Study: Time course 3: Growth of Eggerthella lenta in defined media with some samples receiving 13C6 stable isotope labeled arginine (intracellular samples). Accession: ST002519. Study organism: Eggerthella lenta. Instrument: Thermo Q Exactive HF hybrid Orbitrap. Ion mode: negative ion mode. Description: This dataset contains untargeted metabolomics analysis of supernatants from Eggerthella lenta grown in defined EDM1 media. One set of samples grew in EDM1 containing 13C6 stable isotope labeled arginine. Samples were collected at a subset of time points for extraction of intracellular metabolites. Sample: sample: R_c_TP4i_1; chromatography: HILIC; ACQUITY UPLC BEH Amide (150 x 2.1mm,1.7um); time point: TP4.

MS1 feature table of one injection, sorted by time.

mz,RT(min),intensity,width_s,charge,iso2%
115.944,9.12,3.5e4,17,-,-
144.956,9.12,1.7e4,14,-,-
174.887,9.12,1.5e4,26,-,-
217.866,9.12,1.2e4,29,-,-
350.049,9.13,3.0e4,4,-,-
245.895,9.13,2.0e4,27,-,-
90.988,9.14,5.2e4,15,-,-
170.871,9.14,1.8e4,27,-,-
212.019,9.14,1.5e4,70,-,-
117.040,9.17,2.4e4,4,-,-
147.000,9.18,2.9e4,13,-,-
90.987,9.18,2.5e4,3,-,-
218.877,9.18,1.5e4,22,-,-
353.896,9.18,1.0e4,28,-,-
146.973,9.21,1.5e4,17,-,-
152.002,9.21,1.2e4,6,-,-
116.072,9.22,7.7e4,13,-,-
146.934,9.22,2.2e4,6,-,-
100.916,9.22,1.5e4,9,-,-
144.893,9.22,1.5e4,9,-,-
112.965,9.22,1.4e4,8,-,-
242.944,9.22,1.4e4,28,-,-
194.082,9.22,1.3e4,6,-,-
196.853,9.22,1.0e4,26,-,-
115.899,9.23,3.4e4,6,-,-
254.927,9.24,3.1e4,16,-,-
112.964,9.24,1.9e4,24,-,-
400.857,9.24,1.5e4,15,-,-
310.888,9.24,1.3e4,16,-,-
332.870,9.26,3.1e4,12,-,-
322.914,9.26,1.4e4,20,-,-
300.932,9.26,1.2e4,15,-,-
304.875,9.26,1.0e4,16,-,-
334.870,9.26,9.9e3,20,-,-
78.959,9.27,1.0e5,4,-,-
281.872,9.27,2.0e4,14,-,-
156.925,9.27,1.0e4,11,-,-
232.945,9.28,5.9e4,13,-,-
264.882,9.28,5.0e4,15,-,-
91.019,9.28,4.4e4,7,-,-
154.928,9.28,3.1e4,13,-,-
61.997,9.28,3.0e4,5,-,-
301.906,9.28,2.3e4,9,-,-
352.904,9.28,1.8e4,9,-,-
96.987,9.28,1.8e4,5,-,-
266.882,9.28,1.7e4,15,-,-
305.885,9.28,1.3e4,10,-,-
338.836,9.28,1.3e4,9,-,-
117.042,9.28,1.2e4,5,-,-
249.935,9.28,1.1e4,14,-,-
274.887,9.28,1.0e4,9,-,-
236.888,9.30,2.3e4,13,-,-
356.847,9.30,1.0e4,10,-,-
436.813,9.32,1.6e4,9,-,-
181.947,9.33,1.0e5,12,-,-
161.914,9.33,9.4e4,9,-,-
284.916,9.33,5.5e4,9,-,-
96.952,9.33,2.7e4,14,-,-
456.847,9.33,2.3e4,8,-,-
217.854,9.33,2.1e4,7,-,-
532.842,9.33,1.7e4,6,-,-
404.875,9.33,1.6e4,9,-,-
414.831,9.33,1.6e4,7,-,-
554.824,9.33,1.6e4,6,-,-
116.931,9.33,1.6e4,15,-,-
384.841,9.33,1.4e4,10,-,-
174.947,9.33,1.3e4,8,-,-
510.859,9.33,1.3e4,5,-,-
399.883,9.33,1.2e4,7,-,-
284.843,9.33,1.1e4,9,-,-
96.973,9.33,1.0e4,3,-,-
390.901,9.33,1.0e4,15,-,-
159.965,9.35,1.0e5,8,-,-
198.918,9.35,3.0e4,8,-,-
198.895,9.35,2.4e4,11,-,-
210.963,9.35,1.5e4,6,-,-
98.974,9.35,1.3e4,15,-,-
176.936,9.36,1.1e5,8,-,-
197.895,9.36,4.1e4,8,1,-
237.898,9.36,2.5e4,11,-,-
368.825,9.36,2.0e4,8,-,-
259.859,9.36,1.3e4,5,-,-
154.905,9.36,1.2e4,11,-,-
314.906,9.38,1.3e5,8,-,-
248.922,9.38,9.6e4,10,-,-
216.854,9.38,8.4e4,8,-,-
336.888,9.38,7.1e4,8,-,-
292.924,9.38,6.5e4,7,-,-
316.854,9.38,6.4e4,9,1,18
412.883,9.38,6.3e4,7,-,-
179.892,9.38,4.6e4,8,-,-
434.865,9.38,4.5e4,6,-,-
294.872,9.38,3.8e4,9,-,-
153.869,9.38,3.8e4,10,-,-
146.923,9.38,2.5e4,13,-,-
296.820,9.38,2.0e4,8,-,-
466.802,9.38,1.7e4,6,-,-
444.820,9.38,1.5e4,6,-,-
488.784,9.38,1.4e4,7,-,-
564.779,9.38,1.2e4,6,-,-
162.914,9.38,1.1e4,5,-,-
178.884,9.39,2.5e4,7,-,-
346.843,9.39,2.2e4,8,-,-
155.866,9.39,2.1e4,11,-,-
242.900,9.39,1.5e4,10,-,-
63.993,9.39,1.2e4,14,-,-
296.872,9.39,1.1e4,9,-,-
241.892,9.39,1.1e4,12,-,-
200.890,9.39,1.0e4,10,-,-
132.946,9.40,1.8e4,8,-,-
229.937,9.41,9.4e4,19,-,-
233.930,9.41,5.3e4,19,-,-
171.911,9.41,3.1e4,6,-,-
467.036,9.41,2.8e4,2,-,-
203.937,9.41,1.4e4,10,-,-
165.019,9.41,1.1e4,21,-,-
189.940,9.41,9.9e3,20,-,-
130.051,9.43,1.3e5,13,-,-
90.988,9.43,4.9e4,9,-,-
543.171,9.43,4.8e4,5,1,-
565.153,9.43,3.1e4,5,-,-
142.975,9.43,2.3e4,24,-,-
179.125,9.44,1.3e5,4,-,-
619.306,9.44,1.2e5,4,1,-
393.222,9.44,1.0e5,4,-,-
521.328,9.44,9.9e4,4,-,-
174.102,9.44,9.7e4,5,-,-
369.198,9.44,9.5e4,5,1,-
236.100,9.44,8.1e4,5,1,-
156.078,9.44,6.2e4,4,-,-
584.324,9.44,6.0e4,4,-,-
467.175,9.44,4.1e4,5,-,-
219.110,9.44,3.8e4,5,-,-
410.212,9.44,3.7e4,5,-,-
132.030,9.44,2.8e4,7,-,-
383.193,9.44,2.4e4,4,-,-
557.305,9.44,2.4e4,4,-,-
135.030,9.44,2.1e4,6,-,-
447.141,9.44,1.9e4,4,-,-
543.310,9.44,1.4e4,3,-,-
513.181,9.44,1.3e4,5,-,-
589.316,9.44,1.1e4,3,-,-
212.989,9.44,1.1e4,6,-,-
437.186,9.45,2.0e4,5,-,-
85.004,9.45,1.7e4,8,-,-
321.035,9.45,1.3e4,7,-,-
84.009,9.45,1.2e4,8,-,-
319.035,9.46,3.7e4,6,-,-
258.082,9.46,3.6e4,8,-,-
273.030,9.46,2.4e4,6,-,-
209.081,9.46,2.0e4,6,-,-
272.085,9.46,1.3e4,5,-,-
313.023,9.46,1.2e4,6,-,-
387.023,9.46,1.2e4,8,-,-
508.189,9.46,9.9e3,5,-,-
293.063,9.48,1.1e5,8,1,-
134.047,9.48,5.6e4,211,-,-
369.059,9.48,4.3e4,8,-,-
362.876,9.48,3.9e4,15,1,-
361.051,9.48,3.2e4,8,-,-
309.080,9.48,3.0e4,8,-,-
273.891,9.48,2.8e4,14,-,-
371.006,9.48,2.6e4,8,-,-
96.987,9.48,2.4e4,7,-,-
173.060,9.48,2.3e4,4,-,-
140.986,9.48,2.2e4,18,-,-
334.077,9.48,1.7e4,7,-,-
231.997,9.48,1.7e4,5,-,-
117.042,9.48,1.6e4,19,-,-
128.062,9.48,1.2e4,17,-,-
116.058,9.48,1.1e4,14,-,-
275.030,9.48,9.9e3,7,-,-
391.041,9.49,4.7e4,6,-,-
212.133,9.49,1.6e4,50,-,-
489.018,9.49,1.6e4,8,-,-
413.023,9.50,1.8e4,7,-,-
188.942,9.51,2.8e4,20,-,-
116.072,9.53,7.9e4,30,-,-
248.922,9.53,7.0e4,10,-,-
159.965,9.53,6.0e4,9,-,-
316.854,9.53,4.0e4,11,-,-
195.906,9.53,3.6e4,11,-,-
115.897,9.53,2.9e4,6,-,-
116.905,9.53,2.9e4,7,-,-
96.952,9.53,2.2e4,5,-,-
192.911,9.53,1.8e4,7,-,-
301.906,9.53,1.7e4,9,-,-
116.996,9.53,1.6e4,11,-,-
100.915,9.53,1.3e4,14,-,-
511.000,9.53,1.2e4,6,-,-
128.008,9.53,1.1e4,17,-,-
116.012,9.53,1.1e4,6,-,-
338.836,9.53,9.8e3,11,-,-
314.906,9.54,6.9e4,8,-,-
216.854,9.54,4.4e4,11,-,-
294.872,9.54,2.3e4,10,-,-
434.865,9.54,2.1e4,8,-,-
412.883,9.54,2.1e4,8,-,-
214.880,9.54,1.4e4,5,-,-
436.813,9.54,1.3e4,7,-,-
